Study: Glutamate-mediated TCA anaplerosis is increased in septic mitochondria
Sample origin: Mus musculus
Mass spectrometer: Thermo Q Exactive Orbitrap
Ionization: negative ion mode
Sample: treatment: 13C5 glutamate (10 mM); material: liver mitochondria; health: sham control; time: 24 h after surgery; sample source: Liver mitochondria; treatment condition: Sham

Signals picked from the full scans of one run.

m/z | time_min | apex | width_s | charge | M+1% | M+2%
122.025 | 17.81 | 7.2e5 | 5 | - | - | -
323.110 | 17.83 | 9.8e5 | 40 | - | - | -
89.025 | 17.84 | 7.3e5 | 2 | - | - | -
96.960 | 17.84 | 5.9e5 | 12 | - | - | -
127.015 | 17.85 | 1.0e6 | 8 | - | - | -
263.088 | 17.85 | 1.9e5 | 43 | - | - | -
89.025 | 17.88 | 7.2e5 | 4 | - | - | -
75.009 | 17.88 | 6.3e5 | 2 | - | - | -
75.009 | 17.92 | 6.8e5 | 2 | - | - | -
145.087 | 17.94 | 1.1e6 | 7 | - | - | -
89.025 | 17.98 | 6.9e5 | 4 | - | - | -
121.030 | 17.99 | 8.1e5 | 13 | - | - | -
122.025 | 17.99 | 7.8e5 | 11 | - | - | -
103.040 | 18.00 | 3.6e6 | 11 | - | - | -
201.026 | 18.02 | 5.1e5 | 11 | - | - | -
75.009 | 18.03 | 7.2e5 | 8 | - | - | -
156.103 | 18.04 | 9.2e5 | 3 | - | - | -
119.035 | 18.04 | 2.2e5 | 16 | - | - | -
286.240 | 18.07 | 2.4e6 | 44 | 1 | 18 | -
295.113 | 18.07 | 8.9e5 | 10 | 1 | 14 | 5
96.960 | 18.08 | 5.6e5 | 5 | - | - | -
423.199 | 18.08 | 4.8e5 | 17 | 1 | 24 | -
161.107 | 18.09 | 7.2e5 | 38 | 1 | 10 | -
145.087 | 18.10 | 1.4e6 | 10 | - | - | -
89.025 | 18.10 | 5.5e5 | 4 | - | - | -
341.195 | 18.13 | 2.6e6 | 16 | 1 | 19 | -
156.103 | 18.13 | 9.1e5 | 7 | - | - | -
319.213 | 18.14 | 7.1e5 | 16 | - | - | -
145.087 | 18.15 | 1.8e6 | 3 | - | - | -
145.087 | 18.19 | 2.1e6 | 2 | - | - | -
134.047 | 18.20 | 7.6e5 | 9 | - | - | -
96.960 | 18.21 | 6.1e5 | 10 | - | - | -
116.929 | 18.21 | 3.9e5 | 16 | - | - | -
155.072 | 18.21 | 3.9e5 | 35 | - | - | -
119.035 | 18.21 | 1.9e5 | 6 | - | - | -
145.087 | 18.29 | 4.2e6 | 6 | - | - | -
103.040 | 18.29 | 3.2e6 | 6 | - | - | -
121.030 | 18.29 | 6.8e5 | 4 | - | - | -
127.015 | 18.35 | 1.1e6 | 19 | - | - | -
103.040 | 18.37 | 3.2e6 | 5 | - | - | -
127.015 | 18.40 | 8.1e5 | 4 | - | - | -
103.040 | 18.43 | 3.6e6 | 5 | - | - | -
295.113 | 18.56 | 4.6e5 | 10 | 1 | 16 | 4
316.167 | 18.58 | 2.2e5 | 10 | - | - | -
103.040 | 18.62 | 4.3e6 | 23 | - | - | -
146.091 | 18.62 | 9.3e5 | 27 | 1 | 3 | -
73.030 | 18.62 | 5.6e5 | 42 | - | - | -
227.091 | 18.63 | 9.2e5 | 23 | 1 | 9 | -
142.124 | 18.69 | 5.9e5 | 65 | - | - | -
119.035 | 18.69 | 2.5e5 | 23 | - | - | -
263.141 | 18.72 | 1.3e6 | 10 | 1 | 13 | -
121.030 | 18.73 | 1.1e6 | 197 | - | - | -
165.020 | 18.77 | 1.2e6 | 15 | - | - | -
127.015 | 18.84 | 1.0e6 | 29 | - | - | -
119.035 | 18.84 | 2.3e5 | 3 | - | - | -
103.040 | 18.86 | 3.7e6 | 2 | - | - | -
144.067 | 18.86 | 4.1e5 | 43 | - | - | -
119.035 | 18.88 | 2.0e5 | 3 | - | - | -
145.087 | 18.92 | 3.6e6 | 4 | - | - | -
103.040 | 18.93 | 3.6e6 | 2 | - | - | -
372.215 | 18.93 | 1.9e5 | 10 | 1 | 20 | -
344.220 | 18.96 | 1.9e5 | 12 | 1 | 21 | -
145.087 | 18.97 | 2.7e6 | 3 | - | - | -
103.040 | 19.02 | 4.1e6 | 4 | - | - | -
141.015 | 19.06 | 2.7e5 | 2 | - | - | -
174.114 | 19.09 | 5.3e5 | 64 | - | - | -
119.035 | 19.09 | 3.0e5 | 24 | - | - | -
150.002 | 19.11 | 5.4e5 | 43 | - | - | -
359.160 | 19.14 | 7.6e5 | 9 | - | - | -
75.009 | 19.15 | 8.5e5 | 207 | - | - | -
316.167 | 19.18 | 1.1e6 | 9 | 1 | 18 | -
358.236 | 19.19 | 2.1e5 | 15 | - | - | -
210.151 | 19.27 | 2.0e5 | 12 | - | - | -
328.225 | 19.27 | 1.9e5 | 11 | 1 | 18 | -
175.098 | 19.31 | 3.3e6 | 13 | 1 | 9 | -
342.241 | 19.31 | 4.4e5 | 16 | 1 | 17 | -
260.151 | 19.31 | 2.1e5 | 7 | - | - | -
378.205 | 19.32 | 1.9e5 | 14 | 1 | 29 | -
113.022 | 19.34 | 5.8e5 | 56 | - | - | -
131.072 | 19.35 | 2.7e5 | 38 | - | - | -
119.035 | 19.35 | 2.2e5 | 19 | - | - | -
359.160 | 19.37 | 6.3e5 | 10 | - | - | -
241.193 | 19.37 | 3.8e5 | 7 | 1 | 16 | -
345.277 | 19.37 | 2.9e5 | 11 | 1 | 18 | -
374.213 | 19.37 | 2.6e5 | 9 | 1 | 16 | -
283.240 | 19.37 | 2.1e5 | 9 | - | - | -
110.976 | 19.38 | 1.7e6 | 86 | - | - | -
415.319 | 19.38 | 4.0e5 | 8 | 1 | 23 | -
227.177 | 19.38 | 3.3e5 | 10 | 1 | 16 | -
285.256 | 19.38 | 2.5e5 | 9 | 1 | 18 | -
356.256 | 19.39 | 2.2e5 | 8 | 1 | 21 | -
181.010 | 19.40 | 3.7e5 | 50 | - | - | -
350.152 | 19.40 | 2.4e5 | 16 | 1 | 25 | -
99.007 | 19.40 | 2.1e5 | 56 | - | - | -
127.002 | 19.41 | 1.5e6 | 126 | - | - | -
246.982 | 19.41 | 2.5e5 | 65 | - | - | -
263.013 | 19.41 | 5.9e5 | 17 | - | - | -
169.049 | 19.41 | 5.2e5 | 130 | - | - | -
223.021 | 19.42 | 3.2e6 | 81 | 1 | 6 | 2
305.024 | 19.42 | 2.2e6 | 54 | 1 | 10 | -
345.016 | 19.42 | 6.6e5 | 11 | 1 | 12 | -
469.031 | 19.42 | 3.1e5 | 25 | - | - | -
156.991 | 19.42 | 2.7e5 | 61 | - | - | -
267.047 | 19.42 | 2.4e5 | 91 | - | - | -
427.020 | 19.42 | 2.4e5 | 11 | - | - | -
365.033 | 19.43 | 1.5e6 | 14 | - | - | -
387.027 | 19.43 | 1.2e6 | 35 | 1 | 11 | -
291.008 | 19.43 | 2.4e5 | 60 | - | - | -
241.070 | 19.43 | 2.1e5 | 14 | - | - | -
447.036 | 19.44 | 5.8e5 | 12 | - | - | -
209.005 | 19.44 | 2.3e5 | 74 | - | - | -
185.031 | 19.44 | 2.3e5 | 18 | - | - | -
327.056 | 19.44 | 2.0e5 | 15 | - | - | -
367.030 | 19.45 | 2.5e5 | 14 | - | - | -
283.029 | 19.46 | 3.0e6 | 15 | 1 | 5 | 14
202.027 | 19.46 | 1.3e6 | 18 | 1 | 18 | 6
229.057 | 19.46 | 3.6e5 | 15 | 1 | 13 | 15
383.119 | 19.46 | 3.0e5 | 17 | - | - | -
301.115 | 19.46 | 2.5e5 | 15 | - | - | -
325.018 | 19.46 | 2.3e5 | 18 | - | - | -
269.014 | 19.46 | 2.3e5 | 15 | - | - | -
143.021 | 19.46 | 2.2e5 | 131 | - | - | -
187.010 | 19.47 | 4.8e5 | 16 | - | - | -
284.030 | 19.47 | 3.0e5 | 15 | 1 | 26 | -
236.993 | 19.47 | 2.1e5 | 17 | - | - | -
421.003 | 19.47 | 1.9e5 | 20 | - | - | -
311.061 | 19.48 | 2.2e5 | 15 | - | - | -
359.016 | 19.49 | 2.3e5 | 14 | - | - | -
202.988 | 19.51 | 6.9e5 | 21 | - | - | -
155.072 | 19.51 | 4.3e5 | 30 | 1 | 13 | -
118.030 | 19.51 | 3.3e5 | 214 | - | - | -
261.030 | 19.51 | 3.1e5 | 25 | - | - | -
299.007 | 19.52 | 2.4e6 | 24 | - | - | -
381.010 | 19.52 | 1.4e6 | 21 | - | - | -
111.082 | 19.52 | 1.1e6 | 22 | 1 | 8 | -
463.014 | 19.52 | 4.4e5 | 19 | - | - | -
174.993 | 19.52 | 3.4e5 | 24 | - | - | -
220.997 | 19.52 | 2.5e5 | 22 | - | - | -
237.075 | 19.53 | 6.0e5 | 15 | - | - | -
103.040 | 19.55 | 4.4e6 | 8 | - | - | -
116.929 | 19.56 | 6.1e5 | 184 | - | - | -
300.010 | 19.56 | 2.2e5 | 18 | - | - | -
317.093 | 19.57 | 4.4e5 | 24 | 1 | 15 | -
189.980 | 19.57 | 2.9e5 | 23 | - | - | -
338.999 | 19.57 | 2.6e5 | 21 | - | - | -
189.009 | 19.59 | 1.1e6 | 25 | 1 | 5 | -
245.035 | 19.59 | 3.4e5 | 26 | - | - | -
399.096 | 19.59 | 2.8e5 | 23 | - | - | -
130.944 | 19.66 | 2.3e5 | 131 | - | - | -
171.028 | 19.66 | 1.9e5 | 101 | - | - | -
100.934 | 19.67 | 2.3e5 | 135 | - | - | -
119.035 | 19.67 | 2.2e5 | 3 | - | - | -
137.025 | 19.75 | 9.7e5 | 16 | - | - | -
170.083 | 19.76 | 1.3e6 | 17 | 1 | 8 | -
93.035 | 19.76 | 7.4e5 | 18 | 1 | 7 | -
240.125 | 19.76 | 3.3e5 | 15 | 1 | 12 | -
127.077 | 19.79 | 3.4e5 | 17 | - | - | -
171.067 | 19.82 | 4.7e5 | 15 | - | - | -
147.020 | 19.82 | 4.2e5 | 542 | - | - | -
185.044 | 19.86 | 1.3e6 | 121 | - | - | -
215.185 | 19.89 | 5.2e5 | 136 | - | - | -
119.035 | 19.97 | 2.3e5 | 25 | - | - | -
127.015 | 19.98 | 1.4e6 | 153 | - | - | -
122.025 | 19.98 | 1.0e6 | 212 | - | - | -
89.025 | 19.98 | 8.8e5 | 198 | - | - | -
357.313 | 19.99 | 2.2e5 | 28 | - | - | -
296.185 | 20.02 | 4.1e5 | 106 | - | - | -
96.960 | 20.13 | 1.9e6 | 133 | - | - | -
311.141 | 20.13 | 1.1e6 | 14 | 1 | 18 | -
221.140 | 20.14 | 6.2e5 | 81 | 1 | 13 | -
126.905 | 20.14 | 4.8e5 | 129 | - | - | -
119.035 | 20.15 | 1.9e5 | 4 | - | - | -
119.035 | 20.20 | 2.0e5 | 8 | - | - | -
169.087 | 20.21 | 4.0e5 | 31 | - | - | -
171.103 | 20.26 | 1.6e6 | 16 | - | - | -
214.182 | 20.28 | 3.7e6 | 105 | - | - | -
183.103 | 20.30 | 3.9e5 | 16 | - | - | -
241.074 | 20.30 | 2.3e5 | 9 | 1 | 13 | -
144.103 | 20.32 | 8.6e5 | 51 | - | - | -
172.098 | 20.32 | 6.6e5 | 104 | - | - | -
99.926 | 20.34 | 2.0e5 | 131 | - | - | -
119.035 | 20.37 | 2.2e5 | 5 | - | - | -
203.129 | 20.39 | 1.0e6 | 92 | - | - | -
197.096 | 20.39 | 2.4e5 | 52 | - | - | -
282.949 | 20.39 | 2.4e5 | 113 | - | - | -
200.946 | 20.41 | 3.8e5 | 106 | - | - | -
321.229 | 20.41 | 3.7e5 | 77 | - | - | -
326.159 | 20.48 | 2.4e5 | 14 | 1 | 17 | -
244.156 | 20.49 | 3.3e6 | 14 | 1 | 12 | -
145.087 | 20.49 | 3.1e6 | 147 | - | - | -
110.976 | 20.49 | 2.3e6 | 125 | - | - | -
134.048 | 20.49 | 8.4e5 | 201 | - | - | -
119.035 | 20.49 | 2.3e5 | 8 | - | - | -
115.921 | 20.50 | 1.1e6 | 140 | - | - | -
101.025 | 20.50 | 8.7e5 | 210 | - | - | -
390.172 | 20.64 | 2.4e5 | 11 | - | - | -
198.114 | 20.66 | 1.9e6 | 12 | 1 | 12 | -
404.187 | 20.66 | 2.8e5 | 12 | - | - | -
228.198 | 20.67 | 2.8e5 | 137 | - | - | -
300.219 | 20.71 | 3.7e5 | 15 | - | - | -
686.142 | 20.75 | 7.9e5 | 7 | 1 | 21 | -
708.123 | 20.75 | 2.6e5 | 8 | 1 | 26 | -
214.182 | 20.76 | 3.5e6 | 50 | - | - | -
209.080 | 20.76 | 2.0e6 | 10 | - | - | -
125.097 | 20.76 | 6.6e5 | 31 | - | - | -
291.083 | 20.76 | 4.2e5 | 9 | - | - | -
187.098 | 20.77 | 4.2e6 | 11 | 1 | 10 | 1
210.083 | 20.79 | 1.9e5 | 9 | - | - | -
151.077 | 20.82 | 2.7e5 | 9 | - | - | -
141.092 | 20.90 | 1.9e6 | 76 | - | - | -
411.397 | 20.95 | 4.3e5 | 17 | - | - | -
253.107 | 20.98 | 2.6e6 | 18 | - | - | -
285.133 | 21.00 | 8.3e5 | 25 | 1 | 13 | -
135.045 | 21.01 | 2.9e6 | 2 | - | - | -
172.106 | 21.01 | 2.5e6 | 19 | 1 | 6 | -
193.085 | 21.01 | 7.7e5 | 18 | - | - | -
335.110 | 21.01 | 5.3e5 | 21 | 1 | 16 | -
113.097 | 21.01 | 3.2e5 | 12 | - | - | -
186.114 | 21.02 | 6.0e5 | 16 | 1 | 10 | -
183.103 | 21.02 | 2.9e5 | 13 | 1 | 11 | -
254.110 | 21.03 | 3.4e5 | 18 | - | - | -
209.068 | 21.04 | 2.5e5 | 107 | - | - | -
119.035 | 21.05 | 2.1e5 | 3 | - | - | -
299.052 | 21.06 | 1.9e5 | 7 | - | - | -
217.049 | 21.07 | 1.7e6 | 8 | 1 | 11 | -
256.229 | 21.07 | 1.2e6 | 17 | - | - | -
119.035 | 21.08 | 2.0e5 | 5 | - | - | -
280.160 | 21.10 | 3.1e5 | 136 | 1 | 17 | -
257.232 | 21.10 | 2.0e5 | 18 | - | - | -
165.979 | 21.12 | 2.4e5 | 16 | - | - | -
244.156 | 21.13 | 9.5e5 | 12 | - | - | -
173.119 | 21.25 | 2.4e5 | 11 | - | - | -
269.089 | 21.27 | 3.2e5 | 113 | 1 | 13 | 11
125.061 | 21.27 | 2.6e5 | 29 | - | - | -
287.243 | 21.28 | 2.6e5 | 126 | - | - | -
173.130 | 21.29 | 2.2e5 | 154 | - | - | -
168.067 | 21.32 | 3.4e5 | 38 | - | - | -
214.146 | 21.38 | 2.9e5 | 10 | 1 | 14 | -
119.035 | 21.39 | 2.1e5 | 13 | - | - | -
399.324 | 21.43 | 1.3e6 | 31 | 1 | 24 | 3
339.302 | 21.43 | 9.9e5 | 32 | 1 | 22 | -
357.313 | 21.49 | 3.9e5 | 16 | - | - | -
375.279 | 21.49 | 2.8e5 | 29 | - | - | -
159.099 | 21.50 | 2.7e5 | 3 | - | - | -
197.119 | 21.51 | 8.3e5 | 15 | - | - | -
160.106 | 21.52 | 3.9e6 | 11 | - | - | -
139.077 | 21.52 | 1.0e6 | 13 | 1 | 9 | -
227.130 | 21.52 | 2.6e5 | 11 | - | - | -
119.035 | 21.54 | 2.0e5 | 8 | - | - | -
499.413 | 21.55 | 8.2e5 | 19 | - | - | -
500.417 | 21.58 | 2.6e5 | 15 | 1 | 20 | -
121.030 | 21.59 | 6.8e5 | 8 | - | - | -
405.113 | 21.59 | 3.2e5 | 21 | - | - | -
728.152 | 21.64 | 2.4e5 | 6 | 1 | 32 | -
110.976 | 21.66 | 9.4e5 | 2 | - | - | -
96.960 | 21.66 | 9.0e5 | 3 | - | - | -
323.110 | 21.67 | 1.2e6 | 17 | 1 | 15 | -
94.030 | 21.67 | 6.5e5 | 5 | - | - | -
161.110 | 21.68 | 6.6e5 | 13 | 1 | 18 | -
705.378 | 21.69 | 4.6e5 | 9 | - | - | -
523.288 | 21.70 | 1.7e6 | 10 | 1 | 29 | 5
423.199 | 21.70 | 9.9e5 | 13 | 1 | 19 | -
505.202 | 21.70 | 2.3e5 | 16 | - | - | -
279.053 | 21.70 | 2.1e5 | 15 | - | - | -
319.213 | 21.71 | 4.7e6 | 10 | 1 | 16 | -
244.081 | 21.71 | 6.7e5 | 24 | - | - | -
605.291 | 21.71 | 2.8e5 | 10 | 1 | 36 | -
214.182 | 21.75 | 1.3e6 | 8 | - | - | -
159.107 | 21.75 | 1.2e6 | 6 | 1 | 6 | -
171.103 | 21.75 | 1.1e6 | 5 | - | - | -
96.960 | 21.75 | 8.7e5 | 10 | - | - | -
121.030 | 21.75 | 6.2e5 | 7 | - | - | -
134.047 | 21.75 | 6.0e5 | 12 | - | - | -
122.025 | 21.75 | 5.7e5 | 5 | - | - | -
285.133 | 21.75 | 5.4e5 | 28 | - | - | -
217.062 | 21.75 | 4.7e5 | 14 | - | - | -
159.108 | 21.75 | 3.8e5 | 4 | 1 | 18 | -
159.109 | 21.79 | 2.0e5 | 12 | - | - | -
159.106 | 21.84 | 4.9e5 | 10 | - | - | -
245.097 | 21.86 | 4.4e5 | 8 | 1 | 11 | 6
184.098 | 21.91 | 6.0e5 | 11 | 1 | 10 | -
103.040 | 21.96 | 3.8e6 | 10 | - | - | -
145.087 | 21.96 | 2.3e6 | 75 | 1 | 8 | -
186.114 | 21.96 | 8.3e5 | 17 | 1 | 11 | -
256.120 | 21.96 | 3.5e5 | 9 | 1 | 14 | -
115.077 | 21.97 | 2.9e5 | 13 | - | - | -
253.051 | 22.04 | 2.6e5 | 10 | 1 | 17 | -
183.005 | 22.06 | 2.1e5 | 8 | - | - | -
159.100 | 22.09 | 2.9e5 | 4 | - | - | -
103.040 | 22.11 | 4.1e6 | 9 | - | - | -
139.077 | 22.11 | 5.9e5 | 17 | - | - | -
197.119 | 22.11 | 5.1e5 | 17 | 1 | 12 | -
201.114 | 22.12 | 2.0e5 | 11 | - | - | -
159.106 | 22.16 | 2.3e5 | 9 | - | - | -
151.040 | 22.18 | 1.9e5 | 31 | - | - | -
103.040 | 22.19 | 3.6e6 | 5 | - | - | -
357.313 | 22.19 | 2.2e6 | 17 | 1 | 25 | 3
207.013 | 22.20 | 1.0e6 | 8 | 1 | 11 | 4
159.100 | 22.20 | 2.7e5 | 6 | - | - | -
214.146 | 22.20 | 2.3e5 | 15 | - | - | -
517.424 | 22.21 | 5.2e5 | 17 | 1 | 30 | 6
393.290 | 22.21 | 2.0e5 | 17 | - | - | -
158.119 | 22.23 | 8.2e5 | 63 | - | - | -
103.040 | 22.29 | 3.2e6 | 3 | - | - | -
211.154 | 22.30 | 6.8e5 | 19 | - | - | -
218.140 | 22.33 | 8.1e5 | 72 | 1 | 13 | -
208.135 | 22.35 | 2.7e5 | 16 | 1 | 15 | -
297.219 | 22.39 | 2.3e5 | 11 | 1 | 19 | -
144.103 | 22.40 | 4.0e5 | 22 | - | - | -
240.161 | 22.40 | 2.9e5 | 10 | 1 | 16 | -
268.229 | 22.40 | 2.0e5 | 9 | 1 | 18 | -
225.114 | 22.41 | 2.3e5 | 9 | - | - | -
228.161 | 22.46 | 7.1e5 | 14 | 1 | 12 | -
216.125 | 22.46 | 4.0e5 | 9 | 1 | 14 | -
242.177 | 22.46 | 2.4e5 | 9 | 1 | 15 | -
255.086 | 22.46 | 1.1e6 | 8 | 1 | 10 | -
244.156 | 22.46 | 3.6e5 | 44 | - | - | -
173.082 | 22.47 | 3.8e6 | 8 | 1 | 9 | 1
85.030 | 22.47 | 3.4e5 | 11 | - | - | -
337.089 | 22.47 | 2.4e5 | 8 | 1 | 15 | -
99.009 | 22.49 | 2.3e5 | 61 | - | - | -
171.103 | 22.52 | 2.1e6 | 91 | - | - | -
203.129 | 22.52 | 3.6e5 | 97 | - | - | -
156.103 | 22.54 | 4.7e6 | 6 | - | - | -
170.119 | 22.57 | 2.2e5 | 20 | - | - | -
96.960 | 22.58 | 9.9e5 | 74 | - | - | -
294.133 | 22.58 | 3.4e5 | 9 | 1 | 19 | -
117.056 | 22.58 | 2.6e5 | 185 | - | - | -
119.035 | 22.58 | 2.0e5 | 26 | - | - | -
128.108 | 22.59 | 1.1e6 | 10 | 1 | 8 | -
388.272 | 22.59 | 6.0e5 | 13 | 1 | 22 | -
264.138 | 22.59 | 3.1e5 | 12 | 1 | 13 | 48
274.167 | 22.59 | 2.2e5 | 13 | 1 | 16 | -
288.182 | 22.60 | 4.2e6 | 12 | 1 | 15 | 1
157.107 | 22.62 | 6.1e5 | 13 | 1 | 6 | -
198.114 | 22.63 | 4.2e5 | 10 | 1 | 10 | -
279.082 | 22.72 | 1.1e6 | 6 | 1 | 15 | 5
143.072 | 22.75 | 2.1e5 | 21 | - | - | -
103.040 | 22.76 | 3.5e6 | 3 | - | - | -
103.040 | 22.79 | 3.8e6 | 5 | - | - | -
240.125 | 22.85 | 1.1e6 | 8 | 1 | 13 | -
270.245 | 22.87 | 2.2e6 | 16 | - | - | -
388.229 | 22.87 | 3.0e5 | 11 | 1 | 22 | -
75.009 | 22.89 | 6.4e5 | 376 | - | - | -
201.114 | 22.89 | 5.8e5 | 9 | 1 | 10 | -
223.021 | 22.90 | 1.7e6 | 70 | - | - | -
284.224 | 22.90 | 1.1e6 | 15 | 1 | 17 | -
173.130 | 22.90 | 2.1e5 | 183 | - | - | -
268.193 | 22.91 | 1.9e5 | 9 | - | - | -
301.259 | 22.92 | 1.7e6 | 12 | - | - | -
159.100 | 22.92 | 2.6e5 | 12 | - | - | -
185.082 | 22.92 | 2.1e5 | 8 | - | - | -
517.424 | 22.93 | 8.8e5 | 13 | 1 | 31 | 6
196.062 | 22.93 | 2.2e5 | 8 | - | - | -
168.990 | 22.95 | 1.9e6 | 3 | - | - | -
242.141 | 22.95 | 4.7e5 | 9 | 1 | 15 | -
393.290 | 22.95 | 4.2e5 | 13 | 1 | 23 | 40
314.235 | 22.95 | 4.1e5 | 8 | 1 | 20 | -
159.106 | 22.95 | 2.3e5 | 16 | - | - | -
103.040 | 22.96 | 4.3e6 | 10 | - | - | -
241.106 | 22.99 | 3.8e6 | 55 | - | - | -
321.045 | 23.02 | 1.2e6 | 6 | 1 | 17 | -
121.030 | 23.02 | 8.6e5 | 188 | - | - | -
154.088 | 23.03 | 1.7e6 | 9 | 1 | 7 | -
201.125 | 23.03 | 1.2e6 | 12 | 1 | 10 | -
125.097 | 23.03 | 6.2e5 | 10 | - | - | -
101.002 | 23.04 | 2.4e5 | 3 | - | - | -
376.986 | 23.06 | 9.1e5 | 8 | 1 | 10 | -
426.967 | 23.07 | 3.9e6 | 5 | 1 | 9 | -
294.983 | 23.07 | 3.3e6 | 8 | 1 | 8 | -
448.949 | 23.07 | 1.0e6 | 5 | 1 | 9 | -
395.072 | 23.07 | 2.8e5 | 7 | - | - | -
556.119 | 23.07 | 2.7e5 | 5 | 1 | 21 | -
458.990 | 23.07 | 2.4e5 | 6 | - | - | -
146.988 | 23.08 | 1.0e6 | 7 | - | - | -
101.002 | 23.08 | 3.1e5 | 5 | - | - | -
168.994 | 23.10 | 4.7e5 | 5 | - | - | -
229.145 | 23.10 | 2.2e5 | 24 | 1 | 23 | -
290.198 | 23.10 | 2.1e5 | 16 | - | - | -
168.995 | 23.10 | 2.0e5 | 5 | - | - | -
103.040 | 23.11 | 4.1e6 | 10 | - | - | -
86.061 | 23.11 | 2.4e5 | 30 | - | - | -
390.287 | 23.11 | 2.1e5 | 14 | - | - | -
369.277 | 23.19 | 5.4e5 | 12 | 1 | 18 | -
197.138 | 23.19 | 3.5e5 | 12 | - | - | -
271.248 | 23.20 | 1.1e6 | 15 | - | - | -
191.156 | 23.20 | 3.4e5 | 13 | - | - | -
103.040 | 23.22 | 3.7e6 | 3 | - | - | -
274.203 | 23.22 | 6.2e5 | 14 | - | - | -
352.248 | 23.23 | 3.4e5 | 15 | - | - | -
261.135 | 23.25 | 1.9e5 | 12 | - | - | -
103.040 | 23.26 | 4.3e6 | 10 | - | - | -
226.146 | 23.26 | 3.1e6 | 13 | 1 | 13 | -
142.124 | 23.26 | 4.9e5 | 18 | 1 | 11 | -
149.061 | 23.26 | 2.1e5 | 8 | - | - | -
159.106 | 23.26 | 1.9e5 | 17 | - | - | -
182.083 | 23.27 | 2.6e5 | 9 | - | - | -
103.040 | 23.34 | 4.0e6 | 6 | - | - | -
110.976 | 23.34 | 2.6e6 | 127 | - | - | -
209.130 | 23.34 | 2.0e6 | 9 | 1 | 12 | -
